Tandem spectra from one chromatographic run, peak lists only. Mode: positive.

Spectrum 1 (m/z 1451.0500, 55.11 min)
mass/charge: 725.6881 726.6144 724.7048 727.6827 949.2170 948.4033 364.3699 716.5081 584.2126 365.4147 362.3410 585.2194 367.1516 950.0449 706.7993 734.7368 361.2919 690.6219
intensity: 100 72 35 32 17 16 16 13 13 12 9 7 7 6 5 4 4 4

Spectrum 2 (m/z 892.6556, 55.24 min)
mass/charge: 761.7343 760.7738 707.7344 568.6442 762.3402 834.6869
intensity: 100 20 14 5 4 4

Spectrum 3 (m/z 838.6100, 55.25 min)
mass/charge: 184.1190 185.0978 186.1307
intensity: 100 31 19

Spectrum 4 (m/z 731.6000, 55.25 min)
mass/charge: 184.0663 590.6403 713.6708 589.6426 184.8802
intensity: 100 82 13 7 3

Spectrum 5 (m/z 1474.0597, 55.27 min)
mass/charge: 751.6288 750.6566 724.6073 725.6840 974.0244 364.2372 365.3243 361.3775 609.6562 972.9335 390.3596 387.4780 584.6498 947.9003 947.0865 733.7557 362.3353 583.5894
intensity: 100 78 75 56 39 32 14 14 12 12 11 8 8 8 8 7 7 6

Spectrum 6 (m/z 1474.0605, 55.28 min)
mass/charge: 750.6578 724.6190 364.3694 972.9586 390.3900 387.3708 947.0325 609.6682 583.6831 361.3863 749.4102 751.4669 706.7021
intensity: 100 63 28 27 11 10 9 7 7 6 4 4 3

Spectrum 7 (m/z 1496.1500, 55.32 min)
mass/charge: 761.7513 735.7443 760.7732 734.7823 762.7440 736.7461 775.7986 749.8063 748.7732 774.7933 944.8226 1436.3462 918.8417 943.7821 1437.4246 917.7837 776.8312
intensity: 100 86 82 80 21 17 17 13 13 13 7 6 6 5 4 3 3

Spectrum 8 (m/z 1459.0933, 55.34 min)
mass/charge: 884.7280 761.7969 760.7701 308.2664 737.0924 745.8511 703.7446 704.6025 627.7185 629.2649
intensity: 100 46 39 4 4 4 4 3 3 3

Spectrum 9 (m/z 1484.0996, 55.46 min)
mass/charge: 734.6691 760.6617 749.8025 735.4658 764.4871 768.8643 761.2971
intensity: 100 39 35 24 15 9 7

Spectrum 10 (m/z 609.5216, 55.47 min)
mass/charge: 305.3235 355.1488 591.6745 269.3207 517.6047 535.7715 267.2986 592.8738 201.2219 573.7108 199.2374 197.2208 131.1581 463.5038 493.6783 221.2130 213.2611 185.2135
intensity: 100 68 65 33 28 16 10 9 8 7 7 6 6 6 6 6 6 5

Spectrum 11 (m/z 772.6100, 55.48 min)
mass/charge: 729.5952 184.0961 185.1032 631.6257 649.6484 412.3378 186.0905 713.6244 481.3358
intensity: 100 94 25 22 8 7 6 5 4

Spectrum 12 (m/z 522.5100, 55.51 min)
mass/charge: 265.2720 266.2753 264.2686 283.2824 284.2853 253.2718 282.2793 252.2684 254.2750 504.5043 184.0729
intensity: 100 57 55 23 14 12 10 8 6 5 4

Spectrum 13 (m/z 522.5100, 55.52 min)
mass/charge: 504.6028 266.3249 492.6508 503.6978 505.2052 284.3455 282.3298
intensity: 100 34 17 8 4 3 3

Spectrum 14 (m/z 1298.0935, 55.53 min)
mass/charge: 760.7712 761.6505 538.7253 539.7220 1281.4674 762.4819 1222.5809 1282.4559 787.7043 682.7590 529.5200 1267.0590 986.7083 652.7579 758.6505 929.2981 770.4280
intensity: 100 69 24 21 8 8 7 6 6 6 6 4 4 4 4 3 3

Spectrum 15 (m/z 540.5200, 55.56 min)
mass/charge: 522.5955 523.3003 507.1707
intensity: 100 18 7

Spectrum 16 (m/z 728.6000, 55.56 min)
mass/charge: 587.6762 586.7499 710.7919 585.6876
intensity: 100 16 16 10

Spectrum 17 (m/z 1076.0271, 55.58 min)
mass/charge: 734.7034 762.8322 807.2101 761.7328 1058.0022 498.5698 499.4532 474.3547 464.5061
intensity: 100 12 11 10 9 7 6 3 3

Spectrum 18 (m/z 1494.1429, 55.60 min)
mass/charge: 760.7262 734.7234 943.7576 774.7184 748.6715 733.8477 761.7186 1435.3969 944.7966 917.7705
intensity: 100 76 20 16 15 13 10 6 5 5

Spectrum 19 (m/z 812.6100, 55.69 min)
mass/charge: 184.0511 185.0358 186.0345
intensity: 100 29 11

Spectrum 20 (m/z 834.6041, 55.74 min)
mass/charge: 184.0713 774.6770 775.6443 650.6503
intensity: 100 29 15 3

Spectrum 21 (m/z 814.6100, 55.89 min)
mass/charge: 184.0732 185.0769 186.0775 120.9662 673.5156 187.0810 164.0081 124.9999
intensity: 100 38 36 9 9 7 7 7

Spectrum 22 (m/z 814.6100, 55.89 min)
mass/charge: 771.5913 673.6278 184.0442 185.0625 186.0481 691.6581 187.1402
intensity: 100 74 40 19 18 7 3

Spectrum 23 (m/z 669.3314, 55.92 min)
mass/charge: 652.2348 295.3021 340.0249 650.5120
intensity: 100 77 21 3

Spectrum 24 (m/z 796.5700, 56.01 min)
mass/charge: 655.7025 184.0868 654.7161 653.7542 656.4693 185.1150
intensity: 100 29 13 9 4 3

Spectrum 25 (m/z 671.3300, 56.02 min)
mass/charge: 654.4266 295.3156 653.6588 296.3562 341.1597 342.1704 340.1338 652.2416 278.3246
intensity: 100 57 25 18 8 7 6 5 3

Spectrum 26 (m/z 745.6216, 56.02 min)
mass/charge: 604.6821 184.0925 727.7787 603.6785
intensity: 100 78 12 6

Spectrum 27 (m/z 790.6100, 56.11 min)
mass/charge: 184.0733 186.0776 185.0769 187.0811 124.9999
intensity: 100 37 37 7 3

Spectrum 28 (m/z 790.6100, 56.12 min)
mass/charge: 184.0312 186.0594 185.0400 187.0701 649.6755 605.6589 747.6608 731.4603
intensity: 100 50 46 14 12 9 6 3

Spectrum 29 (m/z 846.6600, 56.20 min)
mass/charge: 184.0641 705.7694 661.6695 788.8451 787.6782 704.8823 786.7826 828.8262 703.7018 662.3607 811.9562 492.3950 761.9303 817.8123 659.8514 798.5637 237.1962 564.5470
intensity: 100 95 46 25 18 16 9 9 8 6 6 6 5 5 5 4 4 4

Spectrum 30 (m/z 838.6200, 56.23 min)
mass/charge: 184.0366 185.0337 186.0167 653.6467
intensity: 100 27 10 5

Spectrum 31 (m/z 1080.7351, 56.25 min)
mass/charge: 1062.8645 576.7900 918.7802 900.8114 594.6799 738.8798 1063.6833
intensity: 100 37 14 11 11 7 5

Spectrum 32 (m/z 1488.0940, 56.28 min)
mass/charge: 603.5350 184.0734 1295.9172 1233.7394 1200.9513 892.5332 542.2125 846.4965 222.1187 1467.2922 823.7969 542.0093 97.9583 1107.4380 120.1339 584.5903 367.2379 618.8704
intensity: 100 46 29 21 9 9 8 8 8 7 7 7 7 7 7 7 7 7

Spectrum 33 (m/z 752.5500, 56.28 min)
mass/charge: 365.3716 364.3779 611.6764 388.3849 734.6777 366.3488 389.3754 416.3838 387.4306 392.3907 391.3856 390.3538 393.4287 394.4360 337.3474 184.1153
intensity: 100 75 67 66 61 53 27 23 17 13 10 10 8 4 4 3

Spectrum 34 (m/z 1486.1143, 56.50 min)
mass/charge: 768.6301 627.5986 718.6565 577.5762 341.3622
intensity: 100 81 77 50 5

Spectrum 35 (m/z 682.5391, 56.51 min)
mass/charge: 361.3166 665.6289 647.6116 363.3340 337.3140 269.2356 287.2831 573.6030 285.2344 359.3291 271.2462
intensity: 100 94 18 9 8 8 7 5 5 4 3

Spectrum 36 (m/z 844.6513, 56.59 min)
mass/charge: 659.7264 703.6819 786.8405 826.8679
intensity: 100 46 16 3

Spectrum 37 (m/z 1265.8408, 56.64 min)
mass/charge: 959.0360 957.8943 634.8340 632.8224 796.9382 786.7383 956.8318 616.9385 634.0822 795.8483 615.7472 794.7928 1248.0942 1131.5396 768.8832 776.7555
intensity: 100 34 24 19 14 13 11 10 8 8 7 6 5 5 4 3

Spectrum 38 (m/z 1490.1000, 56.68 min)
mass/charge: 184.0730 1297.8660 604.5344 1286.1913 185.0767 505.9360 1117.0575 1297.5140 816.4828 1401.2273 1285.3297 811.2733 125.0002 540.5494 117.1475 1104.5153 488.1190 438.7023
intensity: 100 20 11 8 5 5 4 4 4 4 4 4 4 4 4 4 3 3

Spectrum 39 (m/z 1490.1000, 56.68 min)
mass/charge: 604.6832 745.7010 603.6840 744.6863 605.7164 746.7041
intensity: 100 84 76 61 46 34

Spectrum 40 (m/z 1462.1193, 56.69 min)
mass/charge: 718.6783 603.6423 744.6292 577.7284 719.4346 604.4214
intensity: 100 64 56 38 5 5

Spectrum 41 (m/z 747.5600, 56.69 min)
mass/charge: 606.6816 604.6628 605.7217 184.1064 649.6874
intensity: 100 24 19 10 7

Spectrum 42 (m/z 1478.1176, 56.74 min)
mass/charge: 718.7335 760.7596 759.7639 732.8214 774.7808 758.7346 719.7131 734.7570 1419.3583 943.7874 901.7644 720.7880 773.8024
intensity: 100 98 16 15 15 12 11 9 8 8 6 3 3

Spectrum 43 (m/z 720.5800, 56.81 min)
mass/charge: 184.0580 185.0261 186.0249 479.3750 480.4221
intensity: 100 24 7 5 4

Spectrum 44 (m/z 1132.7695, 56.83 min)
mass/charge: 1115.1393 1100.9607 486.4490 892.7898 1089.2959 480.3417 970.9879 910.7355 577.9097 525.3429 1073.7435 947.9576 969.0631 311.3887 1116.8848 502.5630 487.5019 763.1135
intensity: 100 85 58 40 38 37 35 32 32 32 31 30 29 29 28 20 19 18

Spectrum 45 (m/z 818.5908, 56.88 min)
mass/charge: 633.6761 184.0564 550.4619 677.6677 759.6503 634.3157
intensity: 100 80 12 12 8 4

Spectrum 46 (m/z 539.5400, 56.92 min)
mass/charge: 283.2825 284.2857 300.3093 282.2798 301.3123 299.3058 281.2954
intensity: 100 55 49 47 28 23 15

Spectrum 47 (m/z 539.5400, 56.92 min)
mass/charge: 521.7034 520.7801 519.9962
intensity: 100 11 3

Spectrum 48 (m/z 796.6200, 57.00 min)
mass/charge: 184.0842 655.6779 737.6492 185.0414 654.7290 627.6605 653.7036 613.7239 392.3427 186.0647 778.7520 555.5087 656.3097
intensity: 100 74 33 14 11 6 6 5 4 4 3 3 3

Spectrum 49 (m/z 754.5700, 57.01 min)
mass/charge: 365.3871 364.4015 366.3786 390.4136 736.7820 613.6755 391.4303 389.4075 695.5946
intensity: 100 80 51 46 43 41 34 23 11

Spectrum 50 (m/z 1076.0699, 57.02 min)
mass/charge: 734.7201 1057.9490 1058.9358 655.7112 537.7253 539.7384 469.4095 464.5153 762.6652 896.5007 427.2073 572.6584 627.6875 426.2476 450.3677 449.2688 965.0273 1040.9674
intensity: 100 93 46 36 26 24 16 15 14 14 13 11 10 9 9 9 9 9

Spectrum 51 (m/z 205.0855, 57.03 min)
mass/charge: 163.9680 205.0877 192.9765 122.0536 115.0984
intensity: 100 55 48 45 43

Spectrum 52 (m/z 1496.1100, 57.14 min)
mass/charge: 603.6614 744.6636 752.6467 720.8298 761.7837 734.6396 775.7579 735.7436 721.8076 364.3373 774.7509 389.3690 967.1245 760.7367 776.7605 789.8311 762.7931 966.4829
intensity: 100 81 76 30 24 24 21 20 19 18 18 16 15 15 9 8 6 6

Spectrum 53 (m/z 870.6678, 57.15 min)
mass/charge: 184.0730 685.6081 309.2787 307.2636 687.5220 729.5732 314.8869 99.0924 478.1502 254.9221 609.5070 391.6940 726.1432 469.0865 298.0977 616.0699 829.6577 216.9545
intensity: 100 22 19 11 10 8 6 5 5 5 5 5 5 4 4 4 4 4

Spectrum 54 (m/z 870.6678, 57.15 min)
mass/charge: 685.7675 729.6575 812.8270 811.7192 852.9203 684.7490 683.8065 772.8341 307.2900 730.4213 686.4363
intensity: 100 45 27 12 7 6 5 4 4 3 3

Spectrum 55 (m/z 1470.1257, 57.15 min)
mass/charge: 718.7130 734.7401 735.7458 577.7212 752.6033 749.8541 721.6465 748.8718 736.5919 733.7791 708.7823 763.7489 720.7636 932.7957 1410.4253 918.9299 578.3940 931.8103
intensity: 100 49 40 25 20 17 16 14 12 11 10 8 8 7 6 5 5 5

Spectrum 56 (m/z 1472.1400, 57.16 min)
mass/charge: 720.7330 719.6047 718.7429 736.7398 753.7360 578.6594 577.6802 942.0282 752.8130 734.7617 749.5436 735.7325 754.7514 796.7987 750.7423 605.7329 737.7981 919.7935
intensity: 100 51 45 34 28 20 19 18 17 16 16 15 14 14 12 11 10 9

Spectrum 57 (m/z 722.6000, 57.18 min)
mass/charge: 184.0732 185.0768 186.0775
intensity: 100 24 11

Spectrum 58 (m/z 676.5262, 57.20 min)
mass/charge: 364.3115 313.3441 658.6469 364.9157
intensity: 100 20 14 6

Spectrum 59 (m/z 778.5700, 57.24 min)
mass/charge: 393.4214 392.4550 390.4186 394.4272 760.7394 386.4286 389.4716 387.4258 385.3949 637.6964 759.7378
intensity: 100 73 65 52 49 33 22 21 19 10 7

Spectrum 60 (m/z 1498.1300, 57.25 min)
mass/charge: 184.0732 185.0769 1295.7081 1297.1949 1233.6509 1257.5066 186.0776 1134.8475 858.6257 696.3591 484.4379 773.2518 135.1785 183.1761 132.9302 107.9609 538.3716 91.9071
intensity: 100 14 12 12 9 8 7 4 4 4 4 4 4 4 3 3 3 3

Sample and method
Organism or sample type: Mus musculus; MERS coronavirus
Instrument: LTQ Orbitrap Velos
Material: lung
Method: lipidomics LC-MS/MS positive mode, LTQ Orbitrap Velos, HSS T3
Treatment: icMERS-CoV MA1 infection, 5x10^6 pfu
Time: day 7
Strain: C57BL/6J-hDPP4
Dose: 5x10^6 pfu
Project: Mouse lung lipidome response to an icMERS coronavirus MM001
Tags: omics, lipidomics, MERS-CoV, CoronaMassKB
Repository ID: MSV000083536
